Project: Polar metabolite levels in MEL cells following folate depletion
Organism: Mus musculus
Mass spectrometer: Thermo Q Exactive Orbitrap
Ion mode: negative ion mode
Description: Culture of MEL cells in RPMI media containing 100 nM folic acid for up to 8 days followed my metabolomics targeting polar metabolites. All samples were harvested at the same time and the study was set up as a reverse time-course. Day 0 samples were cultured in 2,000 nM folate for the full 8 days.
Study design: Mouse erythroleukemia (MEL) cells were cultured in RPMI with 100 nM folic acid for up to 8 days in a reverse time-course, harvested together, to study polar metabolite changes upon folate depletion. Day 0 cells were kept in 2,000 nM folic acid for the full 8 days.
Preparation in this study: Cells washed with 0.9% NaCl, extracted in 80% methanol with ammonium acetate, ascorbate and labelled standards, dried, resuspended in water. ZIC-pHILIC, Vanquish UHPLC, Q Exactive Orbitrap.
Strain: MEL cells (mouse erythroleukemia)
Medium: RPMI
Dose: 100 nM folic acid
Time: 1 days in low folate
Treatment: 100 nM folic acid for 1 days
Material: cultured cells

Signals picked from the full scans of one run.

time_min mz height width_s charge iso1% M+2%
12.49 94.981 5.2e6 16 - - -
12.49 251.470 2.1e6 16 2 21 -
12.49 604.072 7.8e5 16 1 18 5
12.49 402.012 6.8e5 14 1 10 -
12.65 175.025 9.5e6 37 1 6 1
12.65 100.986 8.3e5 44 - - -
12.81 111.009 1.3e6 22 - - -
12.85 173.010 5.4e6 14 1 7 1
12.85 129.020 3.8e6 14 1 6 1
12.85 349.043 6.0e5 14 1 14 -
12.92 94.981 4.4e6 7 - - -
12.96 304.062 1.0e6 14 1 10 4
12.96 89.025 7.8e5 16 1 4 -
13.00 94.981 4.4e6 8 - - -
13.08 94.981 4.4e6 7 - - -
13.15 521.985 5.8e6 15 1 12 3
13.15 271.473 1.4e6 16 2 18 -
13.18 543.953 2.0e6 16 1 25 16
13.18 128.036 8.2e5 40 - - -
13.18 442.019 6.9e5 16 1 11 3
13.20 94.981 4.5e6 13 - - -
13.25 453.068 1.5e6 12 1 15 4
13.25 226.030 1.0e6 12 2 15 -
13.33 349.043 8.6e5 16 1 14 4
13.45 89.025 7.4e5 21 - - -
13.48 189.005 1.9e6 13 1 7 -
13.48 128.036 7.7e5 10 - - -
13.65 175.025 6.2e6 28 - - -
13.70 94.981 4.2e6 13 - - -
13.80 94.981 4.2e6 4 - - -
13.80 89.025 6.9e5 21 - - -
13.95 84.009 7.9e5 48 1 3 -
14.15 94.981 4.1e6 7 - - -
14.20 89.025 7.8e5 7 - - -
14.25 94.981 4.3e6 16 - - -
14.32 173.105 1.7e7 22 1 7 -
14.32 175.025 5.4e6 38 - - -
14.32 131.083 1.5e6 20 1 6 2
14.32 128.036 7.7e5 68 - - -
14.32 89.025 7.6e5 51 - - -
14.34 183.113 1.3e6 21 - - -
14.34 195.087 8.7e5 25 1 7 -
14.34 369.199 5.9e5 19 1 13 -
14.44 94.981 4.2e6 7 - - -
14.61 94.981 4.0e6 18 - - -
14.81 84.009 6.6e5 40 - - -
15.04 194.906 7.2e5 225 - - -
15.11 94.981 3.5e6 62 - - -
15.34 89.025 6.5e5 24 - - -
15.56 128.036 6.3e5 35 - - -
15.71 89.025 6.3e5 17 - - -
15.94 89.025 6.1e5 15 - - -
16.29 89.025 6.3e5 36 - - -
16.34 94.981 3.0e6 11 - - -
16.59 94.981 3.2e6 15 - - -
16.77 94.981 3.1e6 15 - - -
16.90 128.036 5.9e5 62 - - -
17.05 94.981 3.0e6 8 - - -
17.10 94.993 5.7e5 171 - - -
17.17 94.981 3.1e6 36 - - -
17.22 89.025 6.1e5 29 - - -
17.43 89.025 6.2e5 11 - - -
17.53 175.025 1.4e6 118 - - -
17.78 94.981 2.9e6 12 - - -
17.90 89.025 6.0e5 23 - - -
18.08 128.036 5.8e5 98 - - -
18.13 94.981 2.8e6 11 - - -
18.13 89.025 5.7e5 9 - - -
18.18 84.009 5.9e5 74 - - -
18.23 94.981 2.9e6 9 - - -
18.31 89.025 6.4e5 24 - - -
18.56 89.025 5.7e5 17 - - -
18.63 94.993 7.9e5 99 - - -
18.66 100.986 8.8e6 7 - - -
18.66 84.009 6.9e5 24 - - -
18.71 94.981 3.2e6 30 - - -
18.76 140.978 5.6e6 7 - - -
18.80 89.025 7.5e5 14 - - -
18.83 94.981 3.2e6 14 - - -
18.85 80.012 8.3e5 14 - - -
18.97 246.943 8.2e5 31 - - -
18.99 166.958 2.2e7 43 - - -
18.99 140.978 1.2e7 18 - - -
18.99 144.976 1.1e7 45 - - -
18.99 416.901 1.5e6 33 - - -
18.99 164.978 1.2e6 41 - - -
18.99 82.975 6.6e5 23 - - -
18.99 228.944 6.4e5 31 - - -
18.99 99.007 6.2e5 24 - - -
19.02 633.799 1.0e6 21 - - -
19.02 666.784 1.0e6 24 - - -
19.02 825.399 6.9e5 20 - - -
19.04 277.925 2.2e6 34 - - -
19.04 686.282 1.5e6 28 - - -
19.04 560.318 1.4e6 24 - - -
19.04 408.885 6.8e5 31 2 27 -
19.04 873.719 5.9e5 24 3 97 -
19.04 480.854 5.9e5 30 - - -
19.06 376.908 1.6e6 34 - - -
19.09 632.796 1.0e7 24 - - -
19.09 453.851 2.8e6 28 1 7 -
19.09 272.922 2.2e6 35 - - -
19.09 895.375 1.6e6 24 - - -
19.09 336.902 1.4e6 33 - - -
19.09 944.028 1.2e6 18 - - -
19.09 895.709 8.4e5 17 - - -
19.09 898.212 8.3e5 21 2 77 -
19.09 825.065 8.3e5 23 - - -
19.09 931.197 7.6e5 16 - - -
19.09 389.879 7.0e5 31 - - -
19.09 122.972 6.6e5 40 - - -
19.09 979.349 6.2e5 24 - - -
19.09 790.078 5.9e5 17 - - -
19.11 228.932 1.0e8 37 1 3 -
19.11 400.869 9.6e7 33 1 5 2
19.11 334.897 7.3e7 34 - - -
19.11 294.904 6.9e7 35 1 4 2
19.11 347.887 4.5e7 30 - - -
19.11 367.883 4.4e7 30 1 5 -
19.11 440.862 3.3e7 33 1 5 3
19.11 612.800 3.0e7 28 1 8 3
19.11 824.731 2.1e7 26 - - -
19.11 506.833 2.1e7 33 1 7 3
19.11 268.925 2.0e7 37 1 3 -
19.11 718.766 1.5e7 26 1 11 -
19.11 665.782 1.2e7 26 - - -
19.11 546.826 1.1e7 30 1 8 -
19.11 930.695 1.1e7 26 - - -
19.11 579.813 1.1e7 26 1 9 -
19.11 685.780 1.1e7 24 1 10 -
19.11 559.817 9.5e6 27 - - -
19.11 738.762 8.7e6 24 1 12 -
19.11 771.749 7.2e6 24 1 12 -
19.11 312.915 6.9e6 35 - - -
19.11 791.745 6.7e6 24 1 10 -
19.11 844.729 4.9e6 24 1 17 -
19.11 314.901 4.6e6 30 1 7 -
19.11 401.371 4.1e6 28 - - -
19.11 897.710 3.8e6 23 1 17 -
19.11 802.741 3.6e6 16 - - -
19.11 877.714 3.6e6 24 1 20 -
19.11 683.445 3.1e6 23 - - -
19.11 767.420 3.1e6 20 1 7 -
19.11 526.829 2.9e6 26 1 8 -
19.11 732.096 2.9e6 20 - - -
19.11 789.410 2.7e6 21 - - -
19.11 754.089 2.6e6 24 - - -
19.11 666.284 2.5e6 21 1 10 -
19.11 983.679 2.3e6 21 1 14 -
19.11 950.694 2.1e6 23 - - -
19.11 652.793 1.9e6 28 - - -
19.11 696.775 1.8e6 20 - - -
19.11 719.267 1.7e6 23 2 95 -
19.11 739.263 1.6e6 24 2 65 -
19.11 295.406 1.6e6 27 - - -
19.11 633.298 1.5e6 24 - - -
19.11 772.251 1.4e6 21 2 64 -
19.11 970.690 1.3e6 27 1 22 23
19.11 580.314 1.3e6 26 2 78 -
19.11 792.247 1.2e6 23 2 57 -
19.11 864.725 1.2e6 28 1 31 40
19.11 648.121 1.1e6 17 - - -
19.11 825.232 1.1e6 23 - - -
19.11 803.075 8.7e5 17 - - -
19.11 826.735 8.6e5 26 - - -
19.11 683.779 6.9e5 24 3 74 -
19.11 91.640 6.7e5 26 - - -
19.11 838.398 6.7e5 16 3 78 -
19.11 760.760 6.5e5 21 - - -
19.11 388.889 6.5e5 17 - - -
19.11 122.963 6.3e5 41 - - -
19.11 732.431 6.2e5 20 3 70 -
19.11 909.040 6.2e5 14 - - -
19.11 932.700 6.0e5 23 - - -
19.13 140.978 1.3e7 16 1 1 -
19.13 368.385 3.9e6 28 2 62 -
19.13 348.388 3.6e6 30 1 6 -
19.13 204.971 2.7e6 38 1 6 -
19.13 873.384 2.0e6 17 - - -
19.13 613.302 2.0e6 23 2 113 -
19.13 310.936 1.9e6 34 - - -
19.13 96.988 1.3e6 41 - - -
19.13 100.002 8.5e5 27 - - -
19.13 80.012 8.4e5 30 - - -
19.13 719.100 7.1e5 16 - - -
19.16 188.940 1.1e8 40 1 2 1
19.16 122.968 8.6e7 41 1 1 1
19.16 100.986 5.5e7 28 1 1 1
19.16 206.950 1.5e7 40 1 3 2
19.16 184.968 9.2e6 44 1 3 -
19.16 94.981 3.4e6 11 - - -
19.16 860.054 2.4e6 18 - - -
19.16 270.943 2.3e6 34 - - -
19.16 845.231 1.3e6 17 2 63 -
19.16 754.423 9.7e5 18 - - -
19.16 661.452 9.6e5 16 - - -
19.16 482.872 9.6e5 31 - - -
19.16 966.018 9.2e5 20 - - -
19.16 789.744 8.4e5 23 - - -
19.16 878.216 8.1e5 23 - - -
19.16 931.029 7.9e5 16 - - -
19.16 767.753 7.7e5 18 - - -
19.16 165.974 6.9e5 24 - - -
19.16 228.920 6.5e5 37 - - -
19.16 860.388 6.1e5 20 3 83 -
19.16 522.865 5.8e5 27 - - -
19.16 803.409 5.7e5 17 - - -
19.18 484.852 3.0e6 33 - - -
19.18 171.961 2.7e6 35 - - -
19.18 838.063 2.2e6 20 - - -
19.18 825.734 2.0e6 26 - - -
19.18 931.699 1.5e6 20 - - -
19.18 654.791 1.4e6 27 - - -
19.18 758.760 1.4e6 27 1 36 -
19.18 343.898 1.1e6 30 - - -
19.18 560.819 9.2e5 24 - - -
19.18 335.399 8.2e5 26 - - -
19.18 951.195 6.1e5 18 - - -
19.21 162.960 3.1e7 40 1 1 -
19.21 335.900 2.5e6 34 - - -
19.21 348.889 2.0e6 31 - - -
19.21 145.984 1.8e6 40 - - -
19.21 230.936 1.5e6 35 - - -
19.21 653.800 6.6e5 18 - - -
19.21 188.949 6.5e5 34 - - -
19.23 100.986 5.0e7 8 - - -
19.23 908.710 2.4e6 27 - - -
19.25 82.975 5.7e5 17 - - -
19.30 182.989 5.8e5 41 - - -
19.32 237.933 1.1e6 34 - - -
19.37 94.981 3.2e6 30 - - -
19.42 100.986 4.3e7 17 - - -
19.51 355.874 1.3e6 11 1 11 -
19.51 408.856 1.3e6 11 1 12 -
19.51 375.870 1.2e6 11 1 10 -
19.51 628.774 7.3e5 11 - - -
19.51 562.801 6.8e5 9 - - -
19.54 456.836 1.4e6 10 1 5 -
19.54 522.807 9.5e5 11 - - -
19.56 350.871 3.5e6 12 1 4 6
19.56 416.843 3.1e6 10 1 7 6
19.56 363.861 5.9e5 9 1 11 -
19.58 310.878 4.6e6 13 1 4 6
19.58 118.958 7.5e5 6 - - -
19.61 244.906 7.7e6 13 1 3 7
19.61 472.810 6.5e5 9 - - -
19.63 204.914 1.5e7 14 1 3 7
19.63 366.845 1.9e6 9 1 4 13
19.63 432.817 1.5e6 9 1 5 11
19.66 72.970 3.5e6 6 - - -
19.66 326.853 3.1e6 12 1 4 13
19.66 448.791 1.2e6 9 - - -
19.66 178.934 5.9e5 14 - - -
19.68 138.942 1.3e7 20 - - -
19.68 260.880 5.3e6 14 1 3 14
19.68 182.932 4.4e6 22 1 3 7
19.68 382.819 1.4e6 10 - - -
19.68 156.952 1.2e6 20 - - -
19.68 200.942 1.1e6 20 - - -
19.71 464.765 8.3e5 12 1 7 30
19.73 342.827 2.6e6 14 1 4 23
19.73 140.940 8.9e5 16 - - -
19.75 398.793 1.2e6 16 1 5 28
19.78 220.888 1.5e7 20 1 3 14
19.78 320.845 1.5e6 22 1 4 21
19.78 480.739 8.5e5 14 1 9 38
19.80 276.854 5.6e6 20 1 3 21
19.80 358.801 3.2e6 22 1 3 29
19.83 94.981 3.0e6 10 - - -
19.85 414.767 1.3e6 19 - - -
19.85 496.713 9.4e5 20 1 6 47
19.87 160.950 1.5e7 32 1 3 8
19.87 420.801 5.7e5 23 1 7 32
19.90 116.960 3.6e7 35 1 1 8
19.90 236.862 2.1e7 25 1 2 21
19.90 198.906 8.9e6 28 1 3 15
19.90 436.775 1.4e6 20 1 5 37
19.90 260.906 1.2e6 28 - - -
19.90 139.976 1.2e6 31 - - -
19.90 216.916 1.0e6 29 1 3 17
19.90 95.986 9.5e5 19 - - -
19.90 512.687 6.7e5 20 1 4 51
19.92 154.916 1.2e7 28 1 1 15
19.92 72.970 6.7e6 13 - - -
19.92 292.828 4.4e6 22 1 2 26
19.92 336.819 4.3e6 22 1 4 25
19.92 374.775 2.4e6 22 1 4 33
19.92 298.862 1.1e6 25 1 4 22
19.92 430.741 9.1e5 20 1 3 38
19.92 474.731 6.4e5 19 - - -
19.92 74.968 6.2e5 32 - - -
20.02 72.970 5.9e6 6 - - -
20.02 95.986 7.4e5 13 - - -
20.02 94.993 6.3e5 20 - - -
20.04 138.942 3.9e6 15 - - -
20.19 94.993 7.4e5 10 - - -
20.24 175.025 8.8e5 16 1 6 -
20.29 72.970 2.2e6 8 - - -
20.47 94.981 2.5e6 18 - - -
